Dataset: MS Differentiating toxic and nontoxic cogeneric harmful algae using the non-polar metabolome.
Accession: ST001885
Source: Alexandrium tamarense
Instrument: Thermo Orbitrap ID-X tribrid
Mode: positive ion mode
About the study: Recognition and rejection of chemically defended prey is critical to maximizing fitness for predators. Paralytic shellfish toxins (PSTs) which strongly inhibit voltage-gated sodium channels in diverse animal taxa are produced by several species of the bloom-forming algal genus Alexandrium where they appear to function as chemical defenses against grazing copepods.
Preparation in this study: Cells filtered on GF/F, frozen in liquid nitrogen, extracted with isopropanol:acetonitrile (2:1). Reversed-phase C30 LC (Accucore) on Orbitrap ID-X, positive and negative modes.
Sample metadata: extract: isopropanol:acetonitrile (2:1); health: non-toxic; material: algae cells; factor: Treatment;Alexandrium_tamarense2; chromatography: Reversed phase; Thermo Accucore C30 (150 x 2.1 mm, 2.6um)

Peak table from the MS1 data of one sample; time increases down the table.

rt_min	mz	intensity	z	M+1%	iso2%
1.94	581.399	1.4e6	1	33	-
1.94	360.362	1.3e6	1	35	-
1.94	625.193	1.2e6	1	35	-
1.94	647.175	8.3e5	1	47	15
1.94	642.220	6.8e5	1	37	-
1.94	730.441	6.5e5	1	29	-
1.95	442.389	2.0e6	1	33	-
1.95	502.374	1.6e6	1	34	-
1.95	391.263	1.2e6	1	39	-
1.95	397.331	9.3e5	1	28	-
1.95	402.358	8.0e5	-	-	-
1.95	492.353	7.8e5	1	22	-
1.95	484.436	6.2e5	1	30	-
1.96	458.348	1.2e6	1	24	-
1.96	428.373	8.9e5	1	19	-
1.96	556.384	8.5e5	1	29	-
1.96	372.347	6.7e5	-	-	-
1.97	400.342	1.2e6	1	28	-
1.97	442.353	7.1e5	-	-	-
1.98	470.384	4.9e6	1	27	-
1.98	504.389	4.5e6	-	-	-
1.98	337.237	4.1e6	1	21	5
1.98	369.264	3.4e6	1	27	-
1.98	386.290	3.1e6	1	27	-
1.98	365.269	2.4e6	1	21	-
1.98	391.246	1.7e6	1	24	-
1.98	341.247	1.4e6	1	29	-
1.98	325.358	1.4e6	1	22	-
1.98	305.211	1.2e6	1	23	16
1.98	656.416	7.8e5	1	45	-
1.98	384.347	6.5e5	-	-	-
1.99	357.242	2.6e6	1	30	-
1.99	402.300	2.0e6	1	32	-
1.99	840.478	1.3e6	1	54	-
1.99	590.390	1.2e6	1	29	-
2.00	350.290	8.0e5	-	-	-
2.01	1001.722	4.1e6	1	50	18
2.02	820.599	9.8e5	-	-	-
2.02	575.398	8.9e5	-	-	-
2.02	377.269	7.9e5	-	-	-
2.02	728.425	6.6e5	-	-	-
2.02	712.463	6.3e5	1	28	-
2.03	1278.745	4.9e6	1	77	45
2.03	963.567	4.6e6	2	128	-
2.03	648.891	4.1e6	1	15	-
2.03	535.321	2.6e6	1	43	-
2.03	311.294	1.8e6	1	25	-
2.03	630.379	1.4e6	-	-	-
2.03	570.358	1.1e6	1	45	-
2.03	571.342	1.1e6	1	37	-
2.03	613.389	8.6e5	-	-	-
2.03	173.449	8.5e5	-	-	-
2.03	615.359	8.0e5	-	-	-
2.03	1306.776	7.6e5	1	92	44
2.03	776.573	6.8e5	-	-	-
2.03	517.310	6.3e5	-	-	-
2.04	978.085	1.2e6	-	-	-
2.04	463.131	8.1e5	1	36	-
2.04	978.586	6.9e5	-	-	-
2.05	360.362	4.6e6	1	26	-
2.05	574.395	2.0e6	1	38	-
2.05	510.342	1.2e6	1	44	-
2.05	732.547	1.1e6	1	42	-
2.05	614.484	7.0e5	1	55	-
2.06	688.521	1.4e6	1	43	-
2.06	526.431	1.1e6	1	30	-
2.06	570.458	8.7e5	1	23	-
2.07	309.242	4.4e6	1	18	-
2.07	644.494	2.2e6	1	37	-
2.07	718.468	1.7e6	1	29	-
2.07	732.484	1.2e6	-	-	-
2.07	588.411	1.0e6	1	26	-
2.07	482.405	9.4e5	1	30	-
2.07	277.216	9.1e5	-	-	-
2.07	438.379	9.0e5	1	19	-
2.07	353.269	8.9e5	-	-	-
2.07	375.251	8.1e5	-	-	-
2.07	543.275	7.2e5	-	-	-
2.08	516.389	2.2e6	1	27	-
2.08	600.468	1.7e6	1	33	-
2.08	685.482	1.3e6	1	55	-
2.08	354.300	9.8e5	1	26	-
2.09	556.442	2.1e6	1	27	-
2.09	391.263	1.3e6	1	27	-
2.10	285.290	4.7e6	1	17	-
2.10	472.363	3.2e6	1	29	-
2.10	587.321	2.1e6	1	26	89
2.10	512.416	2.0e6	1	26	-
2.10	671.272	1.0e6	1	43	-
2.10	415.212	8.8e5	-	-	-
2.10	696.447	7.0e5	-	-	-
2.11	635.466	5.5e6	1	45	-
2.11	653.477	3.4e6	1	33	-
2.11	626.426	2.8e6	1	39	8
2.11	630.511	2.4e6	1	37	-
2.11	468.389	2.1e6	1	22	-
2.11	648.522	2.1e6	-	-	-
2.11	734.502	2.1e6	-	-	-
2.11	634.470	1.6e6	-	-	-
2.11	473.345	1.6e6	-	-	-
2.11	532.384	1.4e6	1	26	-
2.11	641.188	1.4e6	1	50	-
2.11	701.246	1.3e6	1	55	-
2.11	760.536	8.8e5	-	-	-
2.11	652.481	8.5e5	-	-	-
2.11	657.448	8.5e5	1	58	-
2.11	600.411	8.0e5	1	28	-
2.11	960.553	7.8e5	1	81	-
2.11	517.371	7.2e5	-	-	-
2.11	659.361	7.1e5	-	-	-
2.11	604.406	6.6e5	-	-	-
2.11	629.515	6.6e5	-	-	-
2.12	730.543	2.9e6	1	45	-
2.12	424.363	1.7e6	1	23	-
2.12	429.319	1.3e6	1	28	21
2.12	753.509	9.5e5	1	55	-
2.12	729.546	7.2e5	-	-	-
2.12	904.542	7.0e5	1	59	-
2.13	774.515	2.1e6	1	53	-
2.13	385.292	9.4e5	-	-	-
2.13	886.567	7.4e5	1	68	-
2.13	701.282	7.2e5	-	-	-
2.13	818.584	6.8e5	-	-	-
2.14	835.529	5.0e6	1	55	15
2.14	381.336	1.4e6	1	28	-
2.14	834.533	1.4e6	-	-	-
2.14	774.558	1.3e6	1	34	-
2.14	380.337	1.1e6	-	-	-
2.14	748.553	9.6e5	1	68	-
2.14	531.274	8.8e5	1	41	-
2.14	363.311	8.7e5	-	-	-
2.14	618.379	8.7e5	1	41	-
2.14	548.301	7.7e5	1	50	-
2.14	468.441	7.4e5	-	-	-
2.14	664.361	6.6e5	-	-	-
2.15	848.585	2.9e6	1	60	14
2.15	730.531	2.5e6	1	34	-
2.15	441.240	1.4e6	-	-	-
2.15	853.540	1.4e6	1	84	36
2.15	446.307	1.3e6	1	40	-
2.15	847.588	8.2e5	-	-	-
2.15	596.416	7.9e5	-	-	-
2.15	473.779	6.5e5	2	58	-
2.16	686.505	4.1e6	1	35	-
2.16	830.574	3.9e6	1	58	16
2.16	311.237	3.3e6	1	26	-
2.16	870.573	1.8e6	1	64	-
2.16	755.521	1.7e6	1	53	12
2.16	1055.622	1.6e6	1	62	30
2.16	535.321	1.5e6	1	41	18
2.16	571.342	1.3e6	1	53	-
2.16	842.542	1.3e6	1	40	-
2.16	481.786	1.1e6	2	79	-
2.16	590.351	9.9e5	1	22	-
2.16	365.269	9.6e5	-	-	-
2.16	353.305	9.5e5	-	-	-
2.16	293.226	9.1e5	-	-	-
2.16	829.578	8.7e5	-	-	-
2.16	531.802	7.8e5	2	80	-
2.16	595.342	7.4e5	-	-	-
2.16	319.284	7.2e5	-	-	-
2.17	744.505	5.7e6	1	50	-
2.17	732.484	3.7e6	1	58	15
2.17	630.379	1.5e6	1	42	-
2.17	488.794	1.3e6	2	47	-
2.17	480.787	1.1e6	2	56	-
2.17	1283.701	9.9e5	-	-	-
2.17	539.311	9.4e5	-	-	-
2.17	530.803	8.8e5	2	46	-
2.17	859.449	7.3e5	1	52	-
2.17	790.589	6.7e5	1	61	-
2.17	647.434	6.7e5	-	-	-
2.18	724.410	5.2e6	1	48	12
2.18	682.363	4.4e6	1	30	-
2.18	738.426	3.7e6	1	47	9
2.18	637.305	2.8e6	1	30	-
2.18	537.811	1.3e6	2	46	-
2.18	487.795	1.2e6	2	68	-
2.18	746.563	1.1e6	1	41	-
2.18	642.458	1.0e6	1	39	-
2.18	538.810	6.8e5	-	-	-
2.18	173.448	6.4e5	-	-	-
2.19	1011.475	1.9e6	1	67	-
2.19	559.382	1.7e6	1	29	-
2.19	353.389	1.7e6	1	18	-
2.19	504.390	1.3e6	-	-	-
2.19	603.408	1.2e6	-	-	-
2.19	702.536	1.2e6	1	40	-
2.19	510.364	8.0e5	-	-	-
2.19	352.321	6.9e5	-	-	-
2.19	546.400	6.5e5	-	-	-
2.19	173.448	6.4e5	-	-	-
2.19	1256.581	6.3e5	-	-	-
2.20	656.452	2.7e6	1	39	-
2.20	980.558	1.9e6	1	52	-
2.20	650.225	1.4e6	1	38	-
2.20	658.510	1.3e6	1	40	-
2.20	962.547	1.1e6	1	61	-
2.20	435.395	1.1e6	1	39	-
2.20	910.604	8.0e5	-	-	-
2.20	627.209	7.9e5	1	52	-
2.20	918.573	6.8e5	1	59	-
2.21	1217.389	4.1e6	1	87	51
2.21	510.400	3.0e6	1	36	-
2.21	844.557	2.2e6	1	45	-
2.21	516.390	2.0e6	1	30	-
2.21	758.472	1.4e6	1	34	-
2.21	515.355	1.2e6	-	-	-
2.21	339.289	9.1e5	-	-	-
2.21	518.348	7.0e5	1	36	-
2.21	868.509	2.8e6	1	46	-
2.21	356.316	2.7e6	1	21	-
2.21	466.374	2.7e6	1	23	-
2.21	279.232	1.9e6	1	29	-
2.21	614.484	1.7e6	1	32	-
2.21	615.405	1.4e6	1	53	-
2.21	523.374	1.3e6	1	31	-
2.21	471.329	1.3e6	-	-	-
2.21	333.240	8.2e5	-	-	-
2.21	470.420	7.6e5	1	39	-
2.21	631.180	6.8e5	-	-	-
2.22	351.253	3.2e6	1	26	-
2.22	570.458	2.0e6	1	37	13
2.22	422.348	1.6e6	1	18	-
2.22	398.363	9.5e5	-	-	-
2.22	412.379	8.0e5	-	-	-
2.22	1451.851	7.7e5	1	79	-
2.22	928.563	7.6e5	1	53	-
2.22	348.203	7.0e5	-	-	-
2.22	428.373	6.7e5	-	-	-
2.22	369.384	6.6e5	-	-	-
2.23	526.431	2.0e6	1	35	-
2.23	430.389	1.6e6	1	37	-
2.23	427.303	1.0e6	-	-	-
2.23	456.405	9.3e5	1	36	-
2.23	383.316	6.2e5	-	-	-
2.24	484.436	1.4e6	1	33	-
2.24	400.379	1.1e6	-	-	-
2.24	439.378	1.1e6	1	35	-
2.24	422.327	7.0e5	-	-	-
2.24	639.531	6.8e5	1	46	-
2.24	882.573	6.4e5	1	77	-
2.25	882.609	4.7e6	1	62	18
2.25	774.552	4.0e6	1	49	14
2.25	772.521	3.3e6	1	40	13
2.25	680.473	3.1e6	1	37	-
2.25	482.405	2.0e6	1	37	-
2.25	770.542	1.5e6	1	34	-
2.25	756.457	1.5e6	1	46	-
2.25	816.490	9.4e5	-	-	-
2.25	520.363	7.8e5	-	-	-
2.25	736.499	7.4e5	-	-	-
2.25	660.481	7.2e5	-	-	-
2.25	461.360	6.8e5	-	-	-
2.25	914.599	6.7e5	1	66	-
2.25	1729.149	6.3e5	1	113	82
2.25	371.101	6.2e5	-	-	-
2.25	487.361	6.2e5	-	-	-
2.26	554.176	1.4e6	-	-	-
2.26	443.334	1.4e6	-	-	-
2.26	442.389	9.9e5	1	22	-
2.26	736.479	9.2e5	1	60	-
2.26	798.479	8.7e5	1	51	-
2.26	803.434	8.5e5	-	-	-
2.26	802.546	7.7e5	1	49	-
2.26	660.447	7.6e5	1	43	-
2.26	691.467	7.1e5	2	70	-
2.27	892.555	3.8e6	1	61	-
2.27	381.420	3.4e6	1	23	-
2.27	388.394	2.2e6	1	35	-
2.27	438.379	2.0e6	-	-	-
2.27	399.308	7.2e5	-	-	-
2.28	394.353	1.8e6	1	20	-
2.28	676.500	1.3e6	-	-	-
2.28	669.454	1.0e6	2	72	-
2.28	570.379	9.5e5	1	39	-
2.28	647.943	8.6e5	-	-	-
2.28	377.326	8.6e5	-	-	-
2.28	646.432	8.3e5	-	-	-
2.28	804.605	7.3e5	-	-	-
2.28	668.494	7.1e5	-	-	-
2.29	289.216	3.4e6	1	20	-
2.29	786.537	2.3e6	1	36	-
2.29	964.563	1.5e6	1	61	14
2.29	682.489	6.9e5	1	42	-
2.29	575.334	6.5e5	1	39	-
2.30	1008.589	2.7e6	1	46	17
2.30	818.505	1.9e6	1	45	-
2.30	488.794	1.4e6	-	-	-
2.30	350.327	1.3e6	1	30	-
2.30	487.795	1.3e6	2	78	-
2.30	333.300	1.0e6	-	-	-
2.30	603.415	9.8e5	2	65	-
2.30	760.578	9.4e5	1	50	-
2.30	625.428	9.3e5	2	73	-
2.30	402.300	6.6e5	-	-	-
2.31	494.803	3.1e6	2	49	-
2.31	800.495	1.6e6	1	51	-
2.31	990.579	1.4e6	1	49	-
2.31	716.552	1.4e6	1	52	-
2.31	581.401	1.2e6	2	72	-
2.31	894.561	1.1e6	1	33	-
2.31	848.587	1.1e6	-	-	-
2.31	1051.727	7.4e5	1	51	-
2.31	714.390	6.5e5	-	-	-
2.32	540.387	4.8e6	1	36	-
2.32	495.802	3.0e6	2	57	-
2.32	501.811	3.0e6	2	61	-
2.32	502.810	2.8e6	2	71	-
2.32	772.536	2.8e6	1	54	-
2.32	790.547	2.2e6	1	58	-
2.32	672.526	1.8e6	1	29	-
2.32	805.450	1.7e6	1	52	-
2.32	784.557	1.1e6	1	46	-
2.32	471.275	9.7e5	-	-	-
2.32	685.500	7.2e5	-	-	-
2.32	880.509	6.7e5	1	66	-
2.32	589.350	6.3e5	-	-	-
2.33	838.547	3.9e6	1	50	13
2.33	427.303	3.4e6	1	20	-
2.33	667.418	2.8e6	1	47	-
2.33	353.341	2.2e6	1	22	-
2.33	872.589	2.1e6	1	59	30
2.33	662.463	1.9e6	1	42	-
2.33	890.599	1.8e6	1	51	-
2.33	620.392	1.7e6	1	45	27
2.33	559.388	1.3e6	2	52	-
2.33	928.615	1.2e6	1	69	-
2.33	602.426	1.1e6	1	23	-
2.33	802.510	1.0e6	-	-	-
2.33	387.311	8.8e5	-	-	-
2.33	365.269	8.7e5	-	-	-
2.33	489.296	7.7e5	-	-	-
2.33	584.395	7.2e5	1	55	-
2.33	506.849	6.7e5	2	68	-
2.33	805.566	6.2e5	-	-	-
2.33	648.447	2.1e6	1	51	-
2.33	628.500	2.0e6	1	47	-
2.33	564.462	1.5e6	1	38	-
2.33	537.375	1.2e6	2	50	-
2.33	515.362	7.0e5	-	-	-
2.33	1012.691	7.0e5	-	-	-
2.33	690.494	6.9e5	-	-	-
2.33	864.620	6.5e5	-	-	-
2.34	624.447	5.4e6	1	36	7
2.34	846.573	2.8e6	1	63	-
2.34	584.473	2.2e6	1	29	-
2.34	629.347	1.4e6	1	46	-
2.34	887.480	1.3e6	1	46	-
2.34	968.665	1.2e6	1	58	-
2.34	653.403	1.0e6	-	-	-
2.34	860.589	7.3e5	-	-	-
2.34	589.429	7.0e5	-	-	-
2.34	910.556	6.6e5	-	-	-
2.35	728.510	4.0e6	1	44	-
2.35	910.640	2.1e6	1	66	-
2.35	691.418	9.1e5	1	35	-
2.35	849.592	8.9e5	-	-	-
2.35	586.432	7.8e5	-	-	-
2.35	686.463	7.5e5	1	37	-
2.35	802.589	7.5e5	-	-	-
2.35	905.597	7.2e5	-	-	-
2.36	540.447	2.1e6	1	36	-
2.36	545.403	8.2e5	-	-	-
2.37	966.703	1.7e6	1	68	-
2.37	758.563	1.6e6	1	40	-
2.37	836.586	1.4e6	1	34	-
2.37	880.613	1.3e6	1	52	-
2.37	980.719	9.8e5	-	-	-
2.37	598.410	7.7e5	-	-	-
2.37	468.441	7.3e5	-	-	-
2.37	861.590	7.0e5	-	-	-
2.37	807.556	6.8e5	1	67	-
2.38	496.421	2.3e6	1	25	-
2.38	714.536	2.0e6	1	41	-
2.38	668.473	1.1e6	1	47	-
2.38	720.505	9.2e5	1	63	-
2.38	776.510	7.6e5	1	53	-
2.38	825.567	6.7e5	-	-	-
2.39	748.407	2.8e6	1	25	24
2.39	452.395	2.0e6	1	46	13
2.39	570.379	1.6e6	1	46	-
2.39	792.560	1.2e6	1	50	-
2.39	828.605	1.1e6	1	55	-
2.39	501.376	1.1e6	-	-	-
2.39	719.492	9.9e5	-	-	-
2.39	850.604	9.6e5	1	40	-
2.39	819.497	9.2e5	-	-	-
2.39	423.383	8.9e5	1	39	-
2.39	748.534	8.5e5	1	52	-
2.39	610.410	7.8e5	1	47	-
2.39	485.360	6.5e5	-	-	-
2.39	803.514	6.4e5	-	-	-
2.40	670.510	2.3e6	1	35	-
2.40	457.350	1.9e6	1	23	-
2.40	615.366	1.3e6	-	-	-
2.40	575.334	1.1e6	1	45	-
2.40	291.232	1.0e6	-	-	-
2.40	693.434	1.0e6	1	44	-
2.40	433.329	1.0e6	1	36	-
